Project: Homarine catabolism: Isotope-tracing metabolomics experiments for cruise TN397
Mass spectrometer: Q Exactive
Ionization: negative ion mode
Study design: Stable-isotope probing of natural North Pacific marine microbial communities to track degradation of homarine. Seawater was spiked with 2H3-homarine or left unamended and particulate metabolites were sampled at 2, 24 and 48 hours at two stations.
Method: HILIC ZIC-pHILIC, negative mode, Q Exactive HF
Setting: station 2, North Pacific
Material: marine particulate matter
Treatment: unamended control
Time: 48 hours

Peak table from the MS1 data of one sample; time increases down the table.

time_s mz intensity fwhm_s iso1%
384 160.0703 4.0e4 7 -
384 117.0547 4.3e4 9 -
386 230.1147 5.6e4 15 -
386 99.0077 4.0e4 9 -
387 239.1400 6.8e4 39 -
388 61.0175 4.2e5 7 -
388 211.9118 4.6e4 9 -
390 119.0343 6.3e4 6 -
390 139.9372 6.2e4 49 -
393 110.9747 3.1e5 4 -
393 135.0667 3.0e5 10 -
393 121.0397 2.0e5 38 -
393 119.0241 1.8e5 5 -
393 179.0569 1.3e5 6 -
393 178.0616 1.2e5 5 -
393 139.0615 7.2e4 6 -
393 191.0567 7.0e4 18 -
393 201.0890 6.4e4 22 -
393 154.0614 6.3e4 10 -
393 176.0572 5.9e4 34 -
393 141.0660 5.9e4 23 -
393 215.1045 5.7e4 13 -
393 230.1047 5.5e4 17 -
393 229.0844 5.0e4 9 -
394 306.0582 2.5e5 17 -
394 159.0768 1.8e5 38 -
395 251.0787 2.1e5 29 -
395 279.0393 8.1e4 22 -
395 78.9177 6.3e4 130 -
395 152.0345 5.7e4 14 -
395 218.1044 4.7e4 7 -
396 122.0348 3.5e5 7 -
396 78.9848 6.0e4 23 -
396 158.0351 5.4e4 6 -
396 77.9685 5.4e4 17 -
396 137.0710 5.1e4 7 -
397 61.0362 8.1e4 10 -
398 61.0015 2.6e5 4 -
398 230.1147 4.4e4 10 -
399 213.0890 9.1e4 13 -
402 95.9750 7.9e4 119 -
402 117.0198 6.5e4 8 -
403 226.9018 5.0e4 5 -
403 137.0711 4.3e4 5 -
403 227.1049 4.2e4 7 -
404 85.0032 3.9e4 9 -
405 172.9573 2.5e5 34 -
405 61.0269 1.0e5 27 -
405 93.0276 5.9e4 18 -
405 96.0445 4.3e4 4 -
406 68.0242 9.7e4 15 -
406 119.0346 7.8e4 16 -
406 93.0194 6.9e4 22 -
406 238.1277 4.9e4 16 -
407 117.0910 6.8e4 28 -
407 93.0002 5.7e4 11 -
407 74.9924 5.6e4 26 -
407 210.0592 1.4e5 30 -
407 137.0460 7.7e4 33 -
407 211.0734 4.5e4 6 -
407 83.0433 4.4e4 11 -
407 121.0591 4.2e4 10 -
408 154.9466 8.2e4 13 -
408 151.0505 4.6e4 18 -
409 61.0012 3.2e5 6 -
409 228.0697 5.2e4 30 -
411 171.1384 6.1e4 27 -
412 125.9935 1.8e5 5 -
414 135.0302 2.8e5 5 -
414 214.0807 9.9e4 17 -
414 114.9352 5.9e4 22 -
415 119.0479 4.5e4 6 -
415 143.0354 4.3e4 5 -
417 61.0014 3.2e5 8 -
417 122.9748 8.1e4 14 -
417 150.0300 4.9e4 7 -
418 106.9798 2.9e5 38 -
418 250.9900 9.9e4 11 -
418 212.2356 4.0e4 4 -
418 79.9562 3.6e5 40 -
418 493.0953 7.2e4 11 -
418 110.0237 6.7e4 5 -
418 146.0544 6.4e4 6 -
418 196.0626 6.2e4 7 -
418 203.0934 4.9e4 9 -
418 131.0435 4.9e4 7 -
418 123.8672 4.2e4 7 -
419 61.1152 2.9e5 15 -
419 125.9898 1.7e5 20 -
420 76.9868 3.8e5 6 -
420 159.0292 1.8e5 23 -
420 98.0348 7.2e4 9 -
420 117.0448 6.6e4 9 -
420 139.9373 4.3e4 8 -
421 61.0272 1.1e5 14 -
421 239.1056 6.2e4 20 -
421 114.9351 5.8e4 15 -
422 143.0706 4.5e4 7 -
423 78.9657 5.5e4 5 -
424 336.0797 1.1e5 8 -
